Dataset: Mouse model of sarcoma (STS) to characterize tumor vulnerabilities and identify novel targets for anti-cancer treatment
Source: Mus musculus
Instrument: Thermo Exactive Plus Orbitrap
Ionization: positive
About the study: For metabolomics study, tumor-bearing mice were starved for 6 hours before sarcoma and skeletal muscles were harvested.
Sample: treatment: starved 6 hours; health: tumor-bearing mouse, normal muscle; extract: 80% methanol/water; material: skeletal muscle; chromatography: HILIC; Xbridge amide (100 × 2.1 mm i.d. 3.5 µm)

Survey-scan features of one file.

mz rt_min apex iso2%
175.108 7.63 8.4e4 -
128.071 7.63 6.5e4 -
235.170 7.63 6.3e4 -
112.050 7.63 6.3e4 -
80.974 7.63 5.9e4 -
228.233 7.63 5.5e4 -
189.087 7.63 5.2e4 -
329.006 7.63 4.9e4 -
392.288 7.63 4.1e4 -
399.347 7.63 3.6e4 -
162.022 7.65 3.4e5 -
149.058 7.65 3.0e5 -
76.022 7.65 3.0e5 -
129.066 7.65 2.5e5 -
245.059 7.65 2.4e5 -
77.022 7.65 2.3e5 -
290.081 7.65 2.1e5 -
326.109 7.65 2.0e5 -
291.065 7.65 2.0e5 -
346.047 7.65 1.7e5 -
174.088 7.65 1.5e5 -
320.074 7.65 1.4e5 -
346.039 7.65 1.4e5 -
116.017 7.65 1.2e5 -
290.135 7.65 1.2e5 -
172.119 7.65 9.2e4 -
299.127 7.65 7.4e4 -
88.022 7.65 7.2e4 -
117.066 7.65 6.8e4 -
82.065 7.65 3.0e4 -
192.102 7.65 2.8e4 -
92.017 7.67 4.8e5 -
245.107 7.67 3.7e5 -
521.069 7.67 3.3e5 -
236.150 7.67 2.2e5 -
156.990 7.67 1.7e5 -
568.138 7.67 1.4e5 -
100.076 7.67 1.3e5 -
144.066 7.67 8.2e4 -
231.027 7.67 5.2e4 -
119.035 7.69 3.8e5 -
87.262 7.69 2.5e5 -
387.011 7.69 2.2e5 -
219.175 7.69 8.2e4 -
140.995 7.71 5.3e5 -
86.060 7.71 3.5e5 -
116.034 7.71 2.7e5 -
88.039 7.73 4.6e5 -
285.129 7.75 3.8e5 -
214.068 7.75 1.5e5 -
91.052 7.75 1.0e5 -
87.055 7.76 4.7e5 -
324.059 7.76 3.6e5 -
523.177 7.78 4.5e5 -
690.176 7.78 4.4e5 -
177.033 7.78 2.4e5 -
180.087 7.78 2.3e5 -
212.034 7.78 1.0e5 -
170.033 7.80 3.5e5 -
103.039 7.82 4.3e5 -
98.975 7.82 4.2e5 -
783.207 7.82 3.8e5 -
118.061 7.82 1.8e5 -
414.089 7.84 3.3e5 -
364.066 7.84 2.8e5 -
97.029 7.86 4.5e5 -
489.115 7.86 4.5e5 -
145.050 7.86 4.5e5 -
485.046 7.86 4.1e5 -
688.066 7.86 4.0e5 -
444.032 7.86 3.8e5 -
140.011 7.86 3.0e5 -
144.102 7.86 2.7e5 -
100.989 7.86 2.3e5 -
179.011 7.86 2.0e5 -
405.010 7.86 1.6e5 -
72.081 7.86 1.2e5 -
467.036 7.86 1.0e5 -
144.138 7.86 9.5e4 -
122.984 7.86 9.3e4 -
80.974 7.86 8.7e4 -
299.127 7.86 8.3e4 -
368.041 7.86 4.8e4 -
422.036 7.86 3.7e4 -
298.993 7.88 5.1e5 -
171.005 7.88 4.2e5 -
160.097 7.88 3.8e5 -
322.993 7.88 2.6e5 -
447.068 7.88 2.3e5 -
599.127 7.88 2.2e5 -
205.082 7.88 1.4e5 -
199.181 7.88 1.4e5 -
340.011 7.88 1.0e5 -
260.053 7.88 1.0e5 -
183.006 7.88 1.0e5 -
408.090 7.88 9.1e4 -
174.008 7.88 7.7e4 -
233.132 7.88 7.6e4 -
559.016 7.88 7.5e4 -
234.087 7.90 3.9e5 -
